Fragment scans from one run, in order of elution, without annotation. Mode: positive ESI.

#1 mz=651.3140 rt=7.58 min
107.9641 [0.03]  114.0603 [0.04]  127.0352 [0.03]  142.9463 [0.03]  158.0740 [0.03]  175.0971 [0.04]  205.1494 [0.03]  361.1593 [0.04]  400.8250 [0.03]  427.2837 [0.03]  559.2755 [0.03]  588.0253 [0.04]  634.6528 [0.03]  651.3134 [1.00]

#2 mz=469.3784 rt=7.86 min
107.0517 [0.06]  113.0602 [1.00]  114.0627 [0.13]  158.0973 [0.05]  172.0982 [0.08]  211.0372 [0.05]  247.1366 [0.10]  287.1712 [0.05]  467.5398 [0.06]  469.3718 [0.07]

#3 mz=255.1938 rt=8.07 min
87.0441 [0.16]  112.0802 [0.06]  119.0727 [0.07]  120.0812 [1.00]  121.0851 [0.15]  135.1045 [0.11]  153.0704 [0.06]  169.0869 [0.10]  170.0960 [0.36]  172.0973 [0.17]  196.1126 [0.43]  211.1325 [0.08]  212.1451 [0.16]  255.1927 [0.19]

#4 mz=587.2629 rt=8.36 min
113.0590 [0.15]  155.0984 [0.06]  164.9206 [0.06]  172.1010 [0.08]  186.1092 [0.06]  196.0878 [0.06]  282.1093 [0.08]  301.1540 [0.07]  314.1925 [0.06]  441.3414 [0.07]  455.9766 [0.06]  457.3345 [0.06]  558.0149 [0.07]  587.2606 [1.00]

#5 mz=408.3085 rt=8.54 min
94.0253 [0.27]  136.0754 [0.25]  139.0651 [0.14]  151.0952 [0.16]  164.1072 [0.17]  172.1005 [0.14]  178.1191 [0.36]  179.1252 [0.18]  192.1375 [0.20]  202.0910 [0.14]  206.1508 [0.36]  221.1773 [0.15]  250.1777 [1.00]  266.1712 [0.40]

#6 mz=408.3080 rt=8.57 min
94.0265 [0.19]  95.0348 [0.14]  136.0727 [0.16]  137.0815 [0.12]  150.0881 [0.18]  164.1057 [0.18]  178.1206 [0.42]  192.1378 [0.15]  206.1511 [0.30]  207.1590 [0.13]  221.1756 [0.14]  248.1595 [0.20]  250.1773 [1.00]  266.1734 [0.41]

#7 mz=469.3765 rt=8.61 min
90.9749 [0.14]  104.9759 [0.17]  139.1143 [0.14]  186.1118 [0.13]  220.1298 [0.14]  254.0943 [0.18]  254.1313 [0.14]  287.1739 [0.21]  288.1725 [0.17]  301.2091 [0.16]  387.2959 [0.13]  401.1391 [0.25]  467.5352 [0.18]  469.3776 [1.00]

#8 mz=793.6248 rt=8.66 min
136.0718 [0.07]  150.0903 [0.08]  164.1049 [0.12]  178.1201 [0.15]  192.1363 [0.07]  206.1513 [0.17]  220.1674 [0.13]  221.1752 [0.90]  222.1788 [0.20]  249.1640 [0.07]  250.1776 [1.00]  251.1799 [0.17]  266.1744 [0.28]  362.3025 [0.17]

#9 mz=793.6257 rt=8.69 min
136.0718 [0.19]  137.0840 [0.21]  150.0875 [0.24]  164.1057 [0.20]  178.1191 [0.35]  179.1337 [0.16]  192.1423 [0.17]  221.1746 [0.93]  222.1834 [0.47]  250.1781 [1.00]  251.1864 [0.36]  266.1705 [0.36]  362.3062 [0.28]  408.3139 [0.23]

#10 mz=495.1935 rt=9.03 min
100.0743 [0.11]  167.0775 [0.14]  172.0958 [0.43]  172.9934 [0.13]  186.1103 [0.11]  212.0376 [0.10]  223.2053 [0.13]  242.8494 [0.13]  358.1455 [0.15]  367.2829 [0.12]  373.1310 [0.12]  455.3510 [0.13]  477.3057 [0.11]  495.1927 [1.00]

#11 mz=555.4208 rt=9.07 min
118.9724 [0.06]  153.0920 [0.04]  154.9697 [0.04]  163.0621 [0.05]  172.0960 [0.08]  184.8853 [0.05]  190.0162 [0.05]  197.0774 [0.05]  224.0200 [0.05]  248.1295 [0.05]  265.8574 [0.05]  310.1354 [0.05]  553.4836 [0.05]  555.4230 [1.00]

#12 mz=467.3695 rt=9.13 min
122.0300 [0.04]  172.0984 [0.13]  174.0908 [0.04]  210.0390 [0.04]  231.1371 [0.05]  254.1086 [0.04]  284.8174 [0.04]  285.0858 [0.04]  287.1744 [0.08]  290.1027 [0.04]  295.1190 [0.04]  351.2000 [0.05]  362.2963 [0.04]  467.3696 [1.00]

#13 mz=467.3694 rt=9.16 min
86.0595 [0.10]  101.0626 [0.08]  145.0959 [0.10]  149.0258 [0.08]  158.0813 [0.09]  165.1581 [0.09]  172.0966 [0.18]  174.0959 [0.08]  216.1246 [0.10]  255.0638 [0.08]  292.3316 [0.08]  357.1978 [0.12]  465.3519 [0.09]  467.3692 [1.00]

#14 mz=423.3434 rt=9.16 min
87.0462 [0.07]  107.0886 [0.09]  109.0666 [0.07]  117.9617 [0.07]  123.1173 [0.07]  131.0050 [0.07]  160.9968 [0.06]  172.0986 [0.21]  187.0677 [0.08]  254.0614 [0.07]  254.0997 [0.10]  276.9105 [0.07]  279.0187 [0.06]  423.3446 [1.00]

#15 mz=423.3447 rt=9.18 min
124.9417 [0.32]  137.9231 [0.23]  171.1312 [0.31]  172.0987 [0.75]  173.0986 [0.24]  195.0228 [0.21]  235.1196 [0.23]  254.1007 [0.97]  279.0717 [0.21]  293.1888 [0.22]  341.2927 [0.26]  381.2081 [0.22]  407.0498 [0.21]  423.3420 [1.00]

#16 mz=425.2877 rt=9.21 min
116.9747 [0.14]  163.0542 [0.07]  172.0984 [0.15]  179.0067 [0.07]  184.8904 [0.15]  203.0585 [0.09]  281.1348 [0.13]  283.1317 [0.08]  286.1742 [0.08]  305.2005 [0.07]  322.1607 [0.10]  423.2692 [0.11]  423.3475 [0.10]  425.2858 [1.00]

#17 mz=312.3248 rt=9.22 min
88.0797 [0.14]  116.1033 [0.18]  119.0829 [0.09]  124.0890 [0.22]  147.0880 [0.10]  148.1146 [0.12]  149.0743 [0.10]  153.0549 [0.10]  201.1027 [0.10]  230.1042 [0.09]  252.1856 [0.15]  271.1706 [0.09]  272.1485 [0.12]  312.3237 [1.00]

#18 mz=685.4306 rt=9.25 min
124.0809 [0.18]  142.0561 [0.08]  146.0945 [0.12]  155.0983 [0.07]  173.1058 [0.07]  175.1404 [0.09]  197.1121 [0.07]  229.2395 [0.07]  247.8317 [0.07]  313.2132 [0.07]  346.1877 [0.08]  506.2915 [0.08]  682.4086 [0.07]  685.4332 [1.00]

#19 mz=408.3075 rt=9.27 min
101.0671 [0.35]  108.0391 [0.35]  135.1215 [0.38]  136.0693 [0.39]  149.0815 [0.39]  150.0920 [0.52]  164.1037 [0.48]  165.1196 [0.37]  178.1211 [0.42]  206.1526 [0.44]  221.1764 [0.49]  242.2819 [0.56]  248.1816 [0.62]  250.1759 [1.00]

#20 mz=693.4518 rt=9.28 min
102.0680 [0.05]  124.0787 [0.08]  133.0880 [0.04]  144.0726 [0.04]  146.0941 [0.03]  149.0840 [0.04]  168.1092 [0.03]  211.0926 [0.09]  437.2148 [0.15]  483.3622 [0.04]  505.3485 [0.14]  506.3507 [0.05]  691.4734 [0.03]  693.4495 [1.00]

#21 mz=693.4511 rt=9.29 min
102.0669 [0.11]  117.0913 [0.13]  124.0793 [0.22]  133.0900 [0.18]  147.0976 [0.09]  175.1369 [0.13]  190.1200 [0.15]  206.1211 [0.11]  211.0950 [0.13]  227.1288 [0.18]  505.3427 [0.12]  506.3552 [0.10]  691.4545 [0.14]  693.4517 [1.00]

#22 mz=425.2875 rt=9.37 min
82.0766 [0.13]  87.0416 [0.24]  138.1289 [0.12]  171.9984 [0.12]  174.9943 [0.19]  176.9830 [0.11]  184.1047 [0.14]  198.1085 [0.10]  201.0013 [0.11]  221.0599 [0.10]  232.0386 [0.11]  349.1387 [0.13]  423.2120 [0.10]  425.2855 [1.00]

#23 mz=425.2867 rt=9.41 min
116.9683 [0.10]  120.9714 [0.09]  123.1172 [0.11]  126.9611 [0.09]  137.0699 [0.09]  158.9975 [0.10]  167.0413 [0.11]  175.9977 [0.13]  189.0115 [0.09]  196.0709 [0.09]  196.8707 [0.11]  324.2446 [0.11]  423.3254 [0.17]  425.2863 [1.00]

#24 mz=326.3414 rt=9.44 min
89.0583 [0.15]  97.0993 [0.12]  116.9919 [0.15]  160.9942 [0.12]  181.1303 [0.12]  186.2135 [0.16]  192.8713 [0.16]  215.8848 [0.17]  233.9099 [0.28]  284.2334 [0.18]  284.2917 [0.22]  284.3339 [0.13]  324.3227 [0.26]  326.3414 [1.00]

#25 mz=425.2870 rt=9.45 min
94.0613 [0.10]  133.0977 [0.12]  151.0238 [0.11]  168.0759 [0.11]  172.1006 [0.17]  186.1161 [0.14]  196.0077 [0.14]  197.0033 [0.12]  207.1043 [0.11]  214.9897 [0.15]  261.0810 [0.14]  365.1967 [0.14]  407.3547 [0.10]  425.2860 [1.00]

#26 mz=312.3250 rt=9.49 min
87.0435 [0.07]  88.0779 [0.09]  95.0854 [0.08]  102.0905 [0.17]  107.0824 [0.07]  130.1224 [0.10]  147.0905 [0.06]  149.1316 [0.06]  171.0948 [0.07]  172.0989 [0.09]  271.1600 [0.09]  272.1557 [0.07]  284.2972 [0.07]  312.3249 [1.00]

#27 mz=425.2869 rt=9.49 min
90.9805 [0.08]  95.0822 [0.08]  117.0716 [0.09]  153.1263 [0.08]  159.0051 [0.09]  162.9985 [0.09]  172.0970 [0.11]  179.0015 [0.08]  194.9967 [0.12]  197.0119 [0.13]  203.0233 [0.08]  213.0082 [0.12]  423.2548 [0.10]  425.2871 [1.00]

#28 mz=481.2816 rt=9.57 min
130.0850 [0.07]  143.0817 [0.09]  150.0932 [0.10]  172.0994 [0.17]  173.1031 [0.07]  194.0793 [0.07]  235.1501 [0.09]  244.1057 [0.06]  250.1848 [0.07]  254.0959 [0.11]  255.0797 [0.08]  305.1936 [0.08]  355.1641 [0.07]  481.2843 [1.00]

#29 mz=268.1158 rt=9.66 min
87.0444 [0.49]  100.0782 [0.17]  101.0595 [1.00]  112.0729 [0.14]  138.9267 [0.10]  157.1054 [0.09]  172.0974 [0.54]  180.0537 [0.09]  183.1132 [0.11]  186.0792 [0.10]  186.1129 [0.52]  210.1137 [0.10]  212.1154 [0.09]  238.1566 [0.11]

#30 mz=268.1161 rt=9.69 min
87.0445 [0.45]  88.0499 [0.10]  98.9826 [0.22]  101.0593 [1.00]  126.0866 [0.16]  163.0898 [0.09]  172.0975 [0.44]  185.1154 [0.08]  186.1126 [0.69]  187.1019 [0.08]  225.1254 [0.10]  226.2571 [0.09]  230.1254 [0.10]  241.1049 [0.10]

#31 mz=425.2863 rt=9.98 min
101.0650 [0.09]  165.0686 [0.09]  165.1095 [0.09]  175.1099 [0.10]  181.0154 [0.10]  185.1933 [0.09]  192.0715 [0.10]  195.1199 [0.09]  208.0955 [0.09]  209.0257 [0.09]  212.0521 [0.12]  254.1018 [0.11]  351.8408 [0.09]  425.2868 [1.00]

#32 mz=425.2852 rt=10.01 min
114.0601 [0.08]  172.0967 [0.18]  173.0142 [0.06]  178.1141 [0.07]  180.1764 [0.07]  181.1197 [0.06]  197.1721 [0.07]  219.1691 [0.09]  226.0778 [0.07]  254.0985 [0.08]  255.0915 [0.08]  342.1491 [0.06]  423.3415 [0.12]  425.2865 [1.00]

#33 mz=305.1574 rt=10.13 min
82.9905 [0.09]  109.0999 [0.12]  123.0930 [0.11]  131.9625 [0.12]  145.0600 [0.11]  145.1007 [0.12]  148.0856 [0.09]  159.0678 [0.13]  172.0871 [0.09]  191.0947 [0.12]  205.1434 [0.14]  215.1086 [0.09]  303.1349 [0.10]  305.1578 [1.00]

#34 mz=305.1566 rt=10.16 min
101.0671 [0.11]  105.0695 [0.10]  111.1256 [0.15]  131.0778 [0.14]  136.0870 [0.11]  162.0682 [0.11]  163.0340 [0.10]  189.0963 [0.10]  205.1073 [0.10]  221.0775 [0.10]  226.0150 [0.14]  244.1616 [0.11]  248.1442 [0.10]  305.1573 [1.00]

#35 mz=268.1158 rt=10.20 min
87.0441 [0.51]  101.0591 [1.00]  102.0921 [0.13]  112.0754 [0.17]  126.0919 [0.24]  132.0722 [0.12]  133.1001 [0.13]  172.0997 [0.55]  186.1121 [0.81]  187.1154 [0.35]  187.1503 [0.11]  188.0697 [0.11]  196.0580 [0.14]  248.1293 [0.13]

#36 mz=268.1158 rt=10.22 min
87.0460 [0.52]  101.0594 [1.00]  102.0626 [0.19]  158.1602 [0.09]  163.1153 [0.09]  165.0891 [0.10]  172.0963 [0.27]  173.0958 [0.09]  186.1129 [0.76]  187.1157 [0.15]  215.0970 [0.11]  226.1330 [0.10]  227.0954 [0.13]  238.1573 [0.10]

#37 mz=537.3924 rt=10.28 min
174.8023 [0.17]  175.0152 [0.86]  186.1172 [0.13]  193.0261 [0.15]  318.2510 [0.13]  329.0236 [0.14]  361.1277 [0.14]  366.1549 [0.13]  382.3115 [0.13]  410.2005 [0.14]  424.9685 [0.14]  460.3451 [0.13]  535.3200 [0.50]  537.3964 [1.00]

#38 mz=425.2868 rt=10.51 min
100.0763 [0.06]  133.1094 [0.06]  159.1281 [0.05]  171.1106 [0.05]  172.0974 [0.21]  185.0854 [0.06]  186.1228 [0.06]  203.1211 [0.05]  211.0430 [0.06]  213.0174 [0.05]  225.0926 [0.05]  254.1004 [0.06]  399.1667 [0.05]  425.2872 [1.00]

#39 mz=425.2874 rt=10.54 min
109.1000 [0.10]  120.9737 [0.08]  172.0968 [0.29]  173.1021 [0.15]  186.0929 [0.08]  197.0384 [0.07]  201.1989 [0.08]  220.0414 [0.07]  251.1609 [0.10]  254.1012 [0.08]  258.2812 [0.07]  267.1135 [0.07]  345.1717 [0.09]  425.2867 [1.00]

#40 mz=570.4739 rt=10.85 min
124.0864 [1.00]  124.1188 [0.11]  125.0731 [0.09]  125.0887 [0.09]  172.1030 [0.10]  227.2023 [0.10]  229.9750 [0.09]  254.0903 [0.10]  255.2071 [0.10]  261.2517 [0.08]  281.1752 [0.09]  290.1300 [0.08]  337.1846 [0.08]  532.4889 [0.09]

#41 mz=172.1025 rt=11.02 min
79.0558 [0.07]  86.0624 [0.14]  87.0467 [1.00]  88.0481 [0.09]  91.0570 [0.07]  93.0611 [0.10]  100.0750 [0.08]  103.0423 [0.08]  112.0791 [0.25]  117.0639 [0.07]  130.0841 [0.07]  133.0831 [0.07]  144.0815 [0.07]  153.1182 [0.08]

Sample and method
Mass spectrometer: maXis
This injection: run type: blank; method: C18 reversed phase, positive mode, LC-MS/MS, maXis Impact
Title: Swab background analysis of catchall buccal swabs
